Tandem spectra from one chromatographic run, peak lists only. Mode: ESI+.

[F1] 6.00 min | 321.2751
127.0737; 6 / 139.0755; 6 / 209.1503; 100 / 210.1548; 15 / 321.2744; 13

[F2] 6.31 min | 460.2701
107.0860; 5 / 119.0860; 100 / 120.0900; 10 / 129.0539; 11 / 133.0625; 5 / 135.0805; 56 / 136.0849; 7 / 147.0622; 5 / 215.0673; 8

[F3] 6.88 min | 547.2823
119.0866; 4 / 120.9674; 21 / 125.0001; 7 / 164.0100; 21 / 184.0737; 100 / 185.0756; 11 / 195.0040; 4 / 337.2774; 8 / 369.2072; 8 / 387.2184; 5 / 387.2898; 48 / 388.2902; 11 / 409.2671; 12 / 437.1925; 7 / 505.1992; 15 / 507.2483; 29 / 508.2449; 5 / 523.2089; 8 / 544.3378; 6 / 545.3588; 9

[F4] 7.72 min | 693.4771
184.0744; 20 / 693.4759; 100

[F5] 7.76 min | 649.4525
169.0480; 5 / 184.0734; 100 / 509.3464; 7 / 511.3633; 7 / 550.3528; 7 / 649.4504; 70

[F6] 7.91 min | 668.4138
137.0605; 17 / 184.0732; 17 / 267.2718; 5 / 341.3054; 8 / 477.3595; 100 / 478.3604; 27 / 479.3711; 6 / 622.0343; 15

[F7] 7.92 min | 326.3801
186.2218; 21 / 326.3780; 100

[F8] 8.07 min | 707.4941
127.0406; 1 / 184.0747; 13 / 185.0757; 1 / 291.2326; 1 / 341.2973; 1 / 707.4930; 100

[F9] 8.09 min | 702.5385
89.0619; 10 / 133.0863; 62 / 177.1131; 25 / 184.0743; 100 / 221.1389; 7 / 313.2774; 9 / 459.2830; 13 / 503.3058; 22 / 504.3137; 8

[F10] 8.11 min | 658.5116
89.0583; 13 / 133.0862; 100 / 177.1136; 30 / 184.0737; 33 / 459.2816; 40 / 519.4090; 21 / 521.3798; 15

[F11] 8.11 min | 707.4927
184.0745; 100 / 185.0765; 7 / 313.2781; 4 / 341.2980; 7 / 563.3988; 6 / 567.4294; 10 / 707.4919; 17

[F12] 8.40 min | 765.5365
146.9817; 8 / 184.0734; 54 / 185.0755; 9 / 229.1427; 3 / 279.2682; 4 / 505.3856; 3 / 563.5410; 6 / 709.5040; 8 / 710.5074; 5 / 763.5959; 3 / 765.5361; 100

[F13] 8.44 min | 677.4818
184.0735; 13 / 185.0741; 1 / 535.4091; 1 / 677.4836; 100

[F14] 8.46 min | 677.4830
184.0733; 28 / 185.0789; 2 / 677.4833; 100

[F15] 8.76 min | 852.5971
184.0737; 100 / 185.0776; 6 / 852.5971; 23

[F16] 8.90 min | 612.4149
389.2569; 5 / 612.4152; 100

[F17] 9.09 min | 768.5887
146.9822; 14 / 184.0738; 100 / 563.5394; 6 / 629.5452; 4 / 709.5176; 19 / 710.5064; 8 / 768.5874; 20

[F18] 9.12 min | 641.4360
184.0755; 3 / 641.4370; 100

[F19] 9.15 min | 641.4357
184.0706; 9 / 264.2717; 7 / 641.4343; 100

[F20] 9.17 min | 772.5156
184.0735; 100 / 185.0765; 7 / 597.4922; 14 / 598.4932; 7 / 599.5029; 4 / 603.5375; 12

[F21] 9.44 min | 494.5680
184.0755; 2 / 242.2856; 3 / 492.5547; 4 / 494.5659; 100

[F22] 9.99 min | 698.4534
87.0444; 2 / 123.1200; 2 / 184.0740; 12 / 313.2737; 4 / 339.2917; 22 / 340.2987; 3 / 359.2583; 4 / 360.2592; 4 / 561.5240; 2 / 675.4532; 6 / 675.9475; 7 / 676.4530; 4 / 698.4529; 100

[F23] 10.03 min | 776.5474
184.0736; 100 / 185.0768; 10 / 341.3068; 4 / 535.4386; 6 / 601.5207; 31 / 602.5247; 14 / 603.5297; 5 / 617.5150; 5

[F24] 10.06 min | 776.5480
184.0736; 100 / 185.0762; 10 / 341.3062; 5 / 601.5212; 36 / 602.5244; 16 / 603.5309; 5 / 617.5140; 6 / 773.6269; 4

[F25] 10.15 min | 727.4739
184.0736; 100 / 185.0768; 5 / 264.2727; 4 / 308.2947; 4 / 337.2723; 9 / 339.2911; 56 / 340.2938; 8 / 341.3049; 5 / 390.2775; 9 / 587.5380; 6 / 591.5465; 7 / 704.9769; 4 / 727.4724; 89

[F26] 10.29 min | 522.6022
184.0748; 13 / 270.3149; 3 / 381.3359; 3 / 520.5833; 4 / 522.5988; 100

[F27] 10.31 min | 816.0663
184.0739; 100 / 185.0776; 12 / 814.5535; 4 / 816.0634; 50

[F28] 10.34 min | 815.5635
184.0738; 100 / 185.0762; 7 / 815.5623; 57

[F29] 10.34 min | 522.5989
184.0714; 15 / 270.3120; 3 / 381.3295; 4 / 520.5903; 3 / 522.5981; 100

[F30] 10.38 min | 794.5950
184.0733; 100 / 185.0774; 13 / 186.0798; 4 / 407.3166; 11 / 606.5573; 5 / 735.5313; 5

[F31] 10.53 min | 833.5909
115.0757; 6 / 117.0911; 8 / 184.0733; 100 / 185.0770; 7 / 186.1219; 5 / 389.2498; 11 / 447.2946; 11 / 505.3386; 8 / 557.4958; 5 / 563.3754; 8 / 621.4182; 7 / 679.4625; 7 / 737.5074; 7 / 795.5467; 4

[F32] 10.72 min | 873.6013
87.0459; 1 / 117.0902; 2 / 157.1076; 1 / 175.1348; 1 / 176.0940; 1 / 184.0734; 13 / 186.1272; 1 / 188.0931; 1 / 220.0356; 1 / 263.2409; 1 / 313.2707; 1 / 389.2565; 1 / 447.2873; 1 / 448.3004; 1 / 505.3424; 1 / 563.3833; 1 / 572.5118; 1 / 575.5045; 12 / 576.5123; 2 / 577.5178; 2 / 599.5021; 3 / 600.5113; 1 / 621.4170; 2 / 622.4164; 1 / 679.4609; 1 / 737.4924; 1 / 760.5820; 2 / 761.6045; 1 / 794.5331; 2 / 795.5480; 2 / 854.5869; 1 / 870.5833; 1 / 870.6984; 1 / 871.5901; 1 / 871.7079; 1 / 873.6021; 100

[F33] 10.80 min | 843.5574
146.9837; 2 / 184.0729; 7 / 200.1220; 1 / 203.1273; 1 / 417.2475; 1 / 475.2928; 2 / 533.3318; 3 / 569.4327; 1 / 577.5125; 1 / 591.3672; 2 / 592.3785; 1 / 599.5018; 3 / 600.5187; 1 / 649.4135; 1 / 650.4108; 1 / 657.5536; 1 / 693.4045; 2 / 694.4131; 1 / 707.4629; 1 / 708.4568; 1 / 723.5007; 1 / 752.4863; 2 / 753.4910; 1 / 754.5028; 1 / 765.5042; 2 / 782.5604; 1 / 783.5675; 1 / 784.5727; 1 / 820.5635; 1 / 821.5573; 1 / 823.5363; 2 / 824.5445; 1 / 840.5911; 1 / 841.0764; 2 / 841.5718; 3 / 843.5551; 100

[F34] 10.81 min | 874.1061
107.0843; 1 / 117.0897; 1 / 157.1070; 1 / 175.1295; 1 / 184.0741; 12 / 185.0762; 1 / 186.1290; 1 / 220.0372; 1 / 233.1762; 1 / 273.1852; 1 / 389.2509; 2 / 447.2936; 1 / 505.3357; 1 / 563.3899; 1 / 573.5071; 1 / 575.5047; 13 / 576.5141; 3 / 577.5159; 2 / 599.5175; 2 / 601.5186; 3 / 602.5237; 2 / 603.5260; 1 / 622.4215; 1 / 760.5826; 1 / 794.5458; 1 / 795.5361; 1 / 854.6229; 1 / 872.5872; 8 / 874.1033; 100

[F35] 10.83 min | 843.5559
87.0454; 4 / 146.9801; 2 / 184.0744; 18 / 185.0767; 2 / 359.2066; 1 / 417.2473; 2 / 475.2920; 2 / 478.3327; 2 / 533.3333; 2 / 569.4262; 3 / 575.5019; 4 / 577.5187; 3 / 591.3718; 4 / 592.3792; 1 / 599.4979; 5 / 600.4947; 2 / 649.4073; 1 / 657.5132; 3 / 658.5158; 1 / 693.4106; 2 / 707.4480; 2 / 752.4828; 4 / 753.4927; 2 / 765.5010; 2 / 766.5008; 2 / 782.5236; 2 / 782.5699; 5 / 783.5721; 2 / 784.5757; 3 / 823.5381; 2 / 840.5897; 1 / 841.5458; 2 / 843.5550; 100

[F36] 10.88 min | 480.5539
480.4729; 3 / 480.5504; 100

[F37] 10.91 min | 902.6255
184.0740; 5 / 188.0900; 4 / 220.0389; 4 / 304.0835; 4 / 305.9855; 4 / 577.5204; 5 / 601.5209; 82 / 602.5227; 33 / 603.5229; 7 / 820.5524; 5 / 902.6236; 100

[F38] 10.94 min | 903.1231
184.0763; 3 / 188.0935; 4 / 220.0379; 3 / 304.0840; 3 / 305.9809; 3 / 577.5218; 3 / 601.4359; 3 / 601.5195; 56 / 602.5245; 23 / 603.5295; 4 / 820.5502; 4 / 901.6083; 9 / 903.1264; 100

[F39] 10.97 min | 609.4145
380.2491; 2 / 409.2725; 2 / 607.5369; 2 / 609.4120; 100

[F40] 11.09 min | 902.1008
87.0442; 1 / 157.1261; 1 / 184.0759; 1 / 188.0923; 1 / 200.1253; 2 / 296.0551; 2 / 304.0802; 1 / 305.9785; 2 / 326.0631; 1 / 359.2040; 1 / 417.2465; 2 / 475.2817; 2 / 533.3267; 2 / 534.3259; 1 / 577.5239; 3 / 591.3707; 2 / 601.5201; 17 / 602.5240; 6 / 603.5242; 1 / 625.5212; 1 / 626.5291; 1 / 649.4120; 2 / 707.4613; 2 / 708.4600; 1 / 765.4962; 1 / 766.4883; 1 / 820.5496; 1 / 823.5433; 1 / 878.5936; 1 / 879.0932; 1 / 881.5842; 2 / 882.5876; 1 / 899.1177; 2 / 899.6314; 2 / 900.1227; 1 / 902.0997; 100

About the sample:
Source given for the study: food metagenome
MS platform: maXis
Study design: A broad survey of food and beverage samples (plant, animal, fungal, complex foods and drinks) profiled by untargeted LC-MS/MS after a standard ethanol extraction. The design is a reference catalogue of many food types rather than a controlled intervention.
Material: Horse
Method: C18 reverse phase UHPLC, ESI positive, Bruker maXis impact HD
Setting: solid material, frozen
Extract: ethanol-water (19:1)
Data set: GFOP - Food - Beverage - Data set 1
